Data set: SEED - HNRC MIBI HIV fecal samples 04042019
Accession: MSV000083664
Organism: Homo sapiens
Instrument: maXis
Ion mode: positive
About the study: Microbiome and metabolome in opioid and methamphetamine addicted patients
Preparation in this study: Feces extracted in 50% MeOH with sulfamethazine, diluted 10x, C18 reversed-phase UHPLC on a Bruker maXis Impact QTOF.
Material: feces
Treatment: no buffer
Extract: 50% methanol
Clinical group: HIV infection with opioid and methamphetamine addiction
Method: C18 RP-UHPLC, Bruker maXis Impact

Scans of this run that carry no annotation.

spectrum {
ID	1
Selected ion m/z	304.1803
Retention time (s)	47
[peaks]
91.054/6
95.084/13
97.028/14
109.100/5
114.054/6
114.091/10
119.085/11
137.095/9
154.123/67
159.113/18
166.122/18
180.138/15
182.118/6
192.138/12
196.133/25
208.132/75
209.132/6
214.140/8
220.131/26
222.149/11
226.143/7
232.133/18
245.130/11
250.144/31
251.146/5
268.154/25
286.164/100
287.168/12
}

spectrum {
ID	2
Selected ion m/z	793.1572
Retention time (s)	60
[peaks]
137.096/2
154.122/17
155.125/3
172.133/100
173.136/11
}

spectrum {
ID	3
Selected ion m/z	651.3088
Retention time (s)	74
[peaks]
216.096/100
217.098/17
286.166/11
288.121/5
304.173/12
326.157/12
348.138/17
}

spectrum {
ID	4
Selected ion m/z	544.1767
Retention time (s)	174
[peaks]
124.075/18
125.078/3
136.075/6
138.091/65
139.094/4
168.065/7
191.070/5
192.100/3
308.091/8
309.099/3
328.027/4
330.042/3
340.079/4
344.061/7
372.054/12
385.089/15
386.087/6
389.082/3
390.063/24
391.068/4
403.096/100
404.098/41
405.099/13
407.090/24
408.094/6
541.345/7
542.344/4
544.174/3
}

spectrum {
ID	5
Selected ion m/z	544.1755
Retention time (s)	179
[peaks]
124.076/11
136.077/3
138.091/62
139.094/6
163.081/3
168.066/5
200.140/3
212.107/3
215.138/3
216.097/4
308.094/3
312.088/4
340.085/4
344.060/5
372.052/10
385.088/10
386.088/4
389.080/3
390.065/21
391.069/4
403.097/100
404.101/20
405.099/9
407.093/21
408.096/5
464.249/3
542.329/3
544.178/4
}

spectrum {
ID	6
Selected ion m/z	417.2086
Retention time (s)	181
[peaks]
72.081/5
123.043/33
124.046/3
165.054/27
166.058/3
235.145/3
236.128/100
237.131/15
238.134/2
253.155/62
254.159/8
}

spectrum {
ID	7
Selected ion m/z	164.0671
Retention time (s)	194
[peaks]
89.038/31
115.051/36
117.044/70
122.037/86
123.045/100
124.050/35
129.046/93
130.052/90
164.066/34
}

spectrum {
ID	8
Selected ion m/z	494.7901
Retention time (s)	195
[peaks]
84.081/4
86.096/20
128.107/7
129.102/37
173.129/100
174.132/13
189.088/8
195.114/4
197.128/6
201.124/13
202.126/4
203.140/4
209.094/3
214.153/4
217.085/4
224.177/3
226.120/11
227.120/3
242.147/5
244.132/9
313.189/3
327.173/4
345.179/10
357.219/3
440.251/6
458.263/7
459.268/4
493.284/5
}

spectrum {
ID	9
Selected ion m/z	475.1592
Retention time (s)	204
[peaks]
187.145/2
202.070/10
203.078/20
204.079/4
218.089/7
241.080/2
270.107/4
328.159/2
355.170/3
372.130/4
387.141/5
413.158/100
414.160/28
415.159/7
}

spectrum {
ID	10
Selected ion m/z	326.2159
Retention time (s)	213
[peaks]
154.125/4
173.098/16
176.107/100
177.110/4
182.104/20
191.109/62
192.072/2
194.117/5
200.114/49
210.082/3
228.093/3
250.159/4
259.164/22
}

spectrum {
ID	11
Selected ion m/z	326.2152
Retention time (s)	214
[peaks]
154.125/4
173.098/13
176.106/100
177.109/4
182.103/18
191.109/52
194.117/4
200.114/41
210.081/3
228.093/3
250.157/2
259.163/14
}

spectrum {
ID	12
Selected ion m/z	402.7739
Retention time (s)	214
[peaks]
154.125/6
166.088/2
173.098/12
182.104/13
191.109/52
192.072/2
192.108/5
200.114/47
206.119/3
228.074/2
250.159/16
253.166/5
259.163/100
260.164/3
261.158/2
270.170/3
279.138/3
313.071/3
326.213/6
326.716/5
363.197/2
367.090/3
369.221/2
}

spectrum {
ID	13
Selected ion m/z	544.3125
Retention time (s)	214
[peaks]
120.081/3
154.124/4
159.091/2
180.104/5
206.120/2
228.092/3
229.158/3
238.077/72
239.081/8
240.075/3
246.107/2
256.088/100
257.091/13
274.100/56
275.102/6
329.146/2
391.195/50
392.198/7
409.206/15
410.210/3
418.200/3
}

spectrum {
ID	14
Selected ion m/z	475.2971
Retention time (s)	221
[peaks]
70.066/7
72.081/3
110.071/6
120.082/38
121.082/3
124.078/6
130.123/3
136.076/7
147.115/3
154.123/4
180.107/4
201.127/5
217.142/5
219.151/19
229.157/100
230.163/11
231.161/4
236.131/3
244.100/5
247.146/3
281.127/3
289.127/3
290.109/5
307.132/11
322.166/4
327.149/3
344.159/3
376.229/3
}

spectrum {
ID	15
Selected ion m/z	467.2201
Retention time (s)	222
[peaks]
84.080/7
110.071/13
120.080/6
124.076/5
136.075/5
156.080/6
180.105/10
258.128/4
269.133/4
283.143/5
285.134/5
301.159/4
304.202/4
315.195/4
341.181/5
342.137/6
346.120/6
465.254/5
467.220/100
}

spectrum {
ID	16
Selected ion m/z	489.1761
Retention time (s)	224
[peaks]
124.076/2
180.104/3
225.125/3
315.151/5
316.159/4
342.141/2
347.141/15
348.144/3
360.133/38
361.135/13
362.134/3
367.170/100
368.177/66
369.180/13
370.184/2
376.124/3
400.170/5
443.170/8
444.173/2
489.175/91
}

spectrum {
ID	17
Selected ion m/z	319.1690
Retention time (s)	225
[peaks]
106.065/9
107.072/2
120.081/2
124.077/5
132.081/5
134.061/18
135.069/10
136.076/4
148.077/100
149.081/10
150.090/3
166.087/81
167.091/6
176.071/19
177.078/3
194.083/55
195.087/5
231.151/4
259.146/6
273.163/3
}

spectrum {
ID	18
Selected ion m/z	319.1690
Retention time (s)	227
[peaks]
106.065/7
107.073/2
120.082/3
124.076/5
132.081/4
134.061/18
135.068/6
136.076/6
148.077/100
149.081/13
166.088/70
167.092/6
176.072/16
177.076/3
178.089/2
194.083/54
195.087/6
230.119/2
231.150/3
258.120/2
259.146/4
273.162/3
}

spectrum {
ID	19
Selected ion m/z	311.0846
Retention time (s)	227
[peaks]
92.050/16
108.045/34
126.067/2
127.051/5
141.055/4
154.063/9
155.070/9
156.013/45
156.078/100
157.015/2
157.081/6
158.009/2
173.060/9
218.026/10
230.083/5
245.106/11
311.084/21
}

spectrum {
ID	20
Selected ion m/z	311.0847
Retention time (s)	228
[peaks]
85.028/2
92.050/21
93.054/2
108.045/42
109.048/3
127.052/4
141.054/5
149.097/3
154.062/11
155.070/6
156.013/41
156.078/100
157.050/3
157.081/6
167.108/2
173.060/8
218.025/7
230.080/5
245.106/10
311.084/14
}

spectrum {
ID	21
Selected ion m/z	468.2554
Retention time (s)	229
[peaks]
89.059/5
110.073/4
133.088/5
156.079/5
180.103/6
271.148/7
285.162/15
286.167/2
328.132/2
343.170/19
344.177/100
345.180/26
346.178/2
429.092/11
430.092/3
447.102/15
466.294/3
468.255/11
}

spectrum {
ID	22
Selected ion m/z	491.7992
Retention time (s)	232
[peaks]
89.060/24
110.073/6
120.082/34
124.078/6
133.087/26
144.078/14
154.122/8
166.088/18
172.119/8
177.112/16
180.103/31
181.104/5
183.151/9
199.181/9
217.074/14
218.082/6
229.157/100
230.161/16
233.168/10
255.120/6
263.144/6
301.164/6
302.158/8
341.152/44
342.152/7
343.166/6
357.118/6
368.168/6
}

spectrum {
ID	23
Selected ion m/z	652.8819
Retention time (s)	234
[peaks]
89.060/50
95.052/21
111.044/19
130.067/57
133.087/98
155.069/21
166.085/15
177.112/27
180.104/50
199.100/23
261.136/23
267.168/22
301.158/31
303.172/20
305.160/36
343.166/15
349.188/28
359.202/18
369.186/22
393.214/41
403.101/100
437.243/46
481.263/30
482.273/19
518.295/14
525.299/20
651.295/15
651.357/45
}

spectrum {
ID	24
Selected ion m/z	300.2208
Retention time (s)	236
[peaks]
85.029/100
121.103/6
124.077/10
138.095/7
139.111/10
144.104/7
147.082/5
154.123/9
166.124/5
175.040/7
180.105/28
241.146/8
242.150/7
300.221/11
}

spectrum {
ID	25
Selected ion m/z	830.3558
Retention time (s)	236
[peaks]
124.076/4
180.104/100
181.107/11
303.174/92
304.178/17
305.181/2
391.100/3
403.102/15
404.104/3
528.188/14
529.191/5
}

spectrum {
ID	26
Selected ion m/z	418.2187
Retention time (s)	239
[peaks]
120.082/3
124.077/4
138.093/3
180.104/11
181.109/2
210.151/6
235.126/7
249.144/3
279.117/3
294.140/100
295.144/31
296.148/3
385.090/5
403.097/7
404.106/3
418.219/3
}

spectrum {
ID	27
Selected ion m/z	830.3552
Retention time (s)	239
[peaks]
124.077/4
180.104/100
181.108/10
301.160/3
303.174/92
304.177/19
305.182/2
391.100/4
403.101/18
404.106/4
528.187/21
529.188/6
}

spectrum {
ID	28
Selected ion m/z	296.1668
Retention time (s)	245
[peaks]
94.067/4
96.081/15
106.065/5
110.061/39
120.084/6
124.077/100
125.084/41
126.092/5
136.078/29
164.074/36
180.104/14
209.125/4
210.119/7
211.126/41
212.133/13
224.132/6
225.142/20
226.147/4
239.161/6
265.136/7
269.133/15
270.141/13
271.148/15
282.142/8
283.149/13
284.158/6
285.164/62
286.168/13
}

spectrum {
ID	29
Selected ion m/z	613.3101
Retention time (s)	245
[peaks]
202.086/7
279.153/3
313.158/8
321.164/9
325.158/11
343.172/8
344.175/2
365.153/100
366.158/27
367.164/4
446.247/2
489.232/3
490.239/23
491.242/8
492.249/2
506.206/2
569.320/3
591.322/2
613.309/62
}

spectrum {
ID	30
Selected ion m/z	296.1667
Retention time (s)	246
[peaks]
79.057/4
81.058/6
96.083/5
110.061/40
121.090/4
124.077/100
125.084/49
126.090/8
136.078/28
162.092/4
164.072/37
180.104/11
210.118/5
211.126/44
212.132/17
224.133/6
225.143/23
226.145/8
239.160/9
265.139/6
269.132/14
270.139/12
271.148/14
282.141/6
283.146/14
284.156/4
285.164/58
286.168/10
}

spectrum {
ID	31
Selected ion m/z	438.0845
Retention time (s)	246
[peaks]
166.087/2
170.969/7
180.105/2
211.996/4
228.028/3
258.002/3
260.003/2
261.017/3
262.997/100
264.001/15
264.994/39
265.997/4
349.034/21
350.037/5
351.032/11
352.042/3
}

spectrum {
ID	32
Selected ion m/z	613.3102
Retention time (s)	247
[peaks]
190.086/2
202.086/7
279.150/2
313.158/7
321.162/10
322.169/2
325.157/10
343.172/9
344.175/2
365.153/100
366.157/24
367.162/4
446.249/2
489.230/2
490.239/22
491.244/8
492.248/2
569.324/2
591.329/4
613.310/49
}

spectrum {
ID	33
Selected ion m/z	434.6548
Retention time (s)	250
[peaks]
73.030/8
80.054/7
89.061/10
120.082/7
124.077/22
130.088/8
138.095/9
162.094/8
166.089/30
180.105/100
181.107/6
188.077/6
192.105/12
262.997/7
273.159/7
303.175/6
304.176/10
311.108/8
313.159/6
343.170/33
344.179/12
345.178/7
347.138/9
385.091/11
403.102/14
418.210/12
425.082/7
432.240/6
}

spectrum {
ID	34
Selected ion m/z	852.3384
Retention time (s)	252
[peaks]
87.046/3
89.059/4
133.088/5
180.104/14
202.085/3
207.068/4
303.174/16
315.173/4
325.156/4
343.168/5
344.174/5
407.077/5
413.086/14
414.087/9
425.085/100
426.089/23
427.082/9
550.169/42
551.179/17
552.186/35
553.185/9
554.186/3
587.249/3
591.321/3
592.327/6
593.331/5
617.256/4
850.270/7
}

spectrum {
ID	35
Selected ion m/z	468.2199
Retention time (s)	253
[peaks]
166.051/3
180.105/5
299.143/16
300.146/2
317.155/3
327.140/2
345.150/100
346.153/23
347.155/3
466.242/9
}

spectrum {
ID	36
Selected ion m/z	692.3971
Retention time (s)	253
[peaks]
89.063/5
124.077/12
130.088/6
133.086/19
142.088/4
144.079/7
159.092/6
166.103/6
168.109/5
177.115/9
180.105/19
181.104/7
234.115/4
243.178/4
273.122/4
289.159/8
301.157/9
303.169/9
343.181/5
424.026/5
463.262/4
591.321/5
690.248/10
692.396/100
}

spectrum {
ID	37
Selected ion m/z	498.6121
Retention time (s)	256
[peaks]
89.060/43
98.098/14
116.073/15
124.077/20
133.086/25
142.939/28
144.076/23
164.070/12
166.088/46
177.112/20
180.103/52
188.105/13
217.171/45
245.167/87
246.171/18
273.164/30
294.140/13
299.146/12
301.157/17
398.346/12
416.361/50
417.355/15
438.072/25
481.924/12
496.321/13
496.604/39
496.940/25
498.608/100
}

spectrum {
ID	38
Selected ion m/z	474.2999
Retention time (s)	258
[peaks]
124.076/13
138.092/3
172.133/6
180.103/100
181.106/12
301.158/2
303.173/28
304.176/6
346.148/7
}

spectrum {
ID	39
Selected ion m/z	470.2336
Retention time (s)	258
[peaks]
93.071/3
107.081/3
124.076/9
131.083/3
138.091/5
154.124/3
166.088/7
172.133/3
180.103/100
229.139/2
266.120/3
284.132/3
285.124/3
289.148/3
290.163/2
301.154/3
303.174/26
313.157/2
327.133/3
342.136/2
343.168/7
344.165/4
345.149/95
346.150/13
347.147/2
452.317/3
}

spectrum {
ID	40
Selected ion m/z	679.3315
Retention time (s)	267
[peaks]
166.086/10
192.101/100
193.104/14
204.101/15
205.105/5
220.097/9
264.086/24
266.100/7
291.168/9
301.153/33
302.152/7
317.184/14
318.187/6
327.168/6
343.163/27
344.166/6
357.180/7
367.163/8
389.167/21
390.175/5
411.153/9
429.163/15
430.167/6
492.246/17
493.250/8
536.235/5
554.246/13
591.307/6
}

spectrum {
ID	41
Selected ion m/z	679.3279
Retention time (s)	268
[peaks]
166.084/15
180.100/9
192.100/100
193.102/11
204.101/15
208.094/16
220.095/11
264.082/13
266.099/43
267.101/11
291.169/10
301.150/33
303.168/10
317.184/27
327.166/10
331.163/22
343.163/60
344.169/24
357.178/12
383.155/16
389.166/28
391.181/12
411.153/10
429.164/14
467.235/10
492.246/18
538.246/9
556.259/11
}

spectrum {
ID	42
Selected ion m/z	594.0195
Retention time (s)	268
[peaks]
73.025/6
80.054/6
87.042/6
89.057/19
117.071/5
124.078/11
130.067/5
133.084/20
166.086/7
168.103/5
177.109/9
180.100/14
272.138/5
299.141/6
301.152/11
303.169/9
343.162/100
344.167/30
345.176/7
394.204/6
412.055/15
438.204/5
466.231/48
467.233/23
468.239/19
539.291/5
591.311/30
592.322/12
}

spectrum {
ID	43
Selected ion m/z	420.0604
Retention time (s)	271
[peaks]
168.985/7
170.981/3
288.019/38
289.021/7
290.016/12
291.020/2
334.025/100
335.027/16
336.022/39
337.025/4
420.059/4
}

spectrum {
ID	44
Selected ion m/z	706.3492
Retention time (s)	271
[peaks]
180.097/4
291.127/6
299.131/8
301.149/11
303.163/3
313.151/5
343.160/13
344.163/4
398.178/3
456.241/33
457.195/5
457.241/11
458.199/100
459.206/42
460.209/5
463.207/4
464.209/6
578.263/3
579.262/7
580.209/4
580.271/4
581.259/3
582.268/10
583.282/6
591.310/14
592.312/4
704.395/13
706.351/47
}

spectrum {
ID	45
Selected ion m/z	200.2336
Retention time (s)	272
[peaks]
114.125/2
116.142/20
200.234/100
}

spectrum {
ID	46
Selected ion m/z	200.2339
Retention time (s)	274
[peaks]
85.101/1
114.124/1
116.141/21
117.144/1
200.234/100
}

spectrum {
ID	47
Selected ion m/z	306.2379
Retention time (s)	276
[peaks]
80.048/24
81.050/3
91.051/3
120.078/2
154.119/8
180.100/3
306.238/100
}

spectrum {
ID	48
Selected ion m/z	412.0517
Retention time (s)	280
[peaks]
124.073/3
165.035/3
166.084/6
171.111/3
181.063/3
186.033/3
192.079/3
237.082/3
261.061/3
267.067/6
286.066/4
287.071/9
302.136/6
311.055/3
312.068/11
313.074/9
315.135/3
330.056/4
330.091/3
331.065/10
332.073/10
333.081/31
334.087/7
341.247/3
392.045/59
393.049/14
394.046/3
412.051/100
}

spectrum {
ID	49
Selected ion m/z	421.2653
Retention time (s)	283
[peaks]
95.087/4
124.075/3
131.083/4
137.094/5
138.126/16
147.112/3
154.120/16
161.133/4
166.086/4
166.120/100
167.123/10
180.101/3
208.133/3
222.146/3
232.129/11
250.140/26
251.146/3
275.191/3
294.133/7
295.136/10
300.135/3
301.155/4
331.232/10
332.237/4
343.165/3
403.246/3
419.214/3
419.279/4
}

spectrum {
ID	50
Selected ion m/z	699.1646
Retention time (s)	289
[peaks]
87.043/5
89.058/35
102.067/13
124.080/18
133.084/44
144.076/5
146.093/5
156.077/6
166.089/11
177.110/19
210.110/5
221.138/8
381.143/6
409.167/7
453.164/39
454.169/36
455.178/50
456.176/7
461.234/6
463.250/6
507.233/10
520.244/8
521.249/5
578.248/100
579.251/26
580.262/8
589.302/7
685.322/5
}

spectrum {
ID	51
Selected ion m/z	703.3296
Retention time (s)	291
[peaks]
124.076/5
133.085/7
166.085/5
290.103/12
292.114/13
343.160/10
344.167/4
381.142/10
411.156/6
415.187/7
437.166/4
441.163/4
448.229/4
453.164/35
454.168/31
455.178/44
456.181/18
458.201/5
463.248/5
507.235/11
508.239/9
560.240/3
578.248/100
579.249/44
580.261/28
581.270/6
591.321/7
703.329/48
}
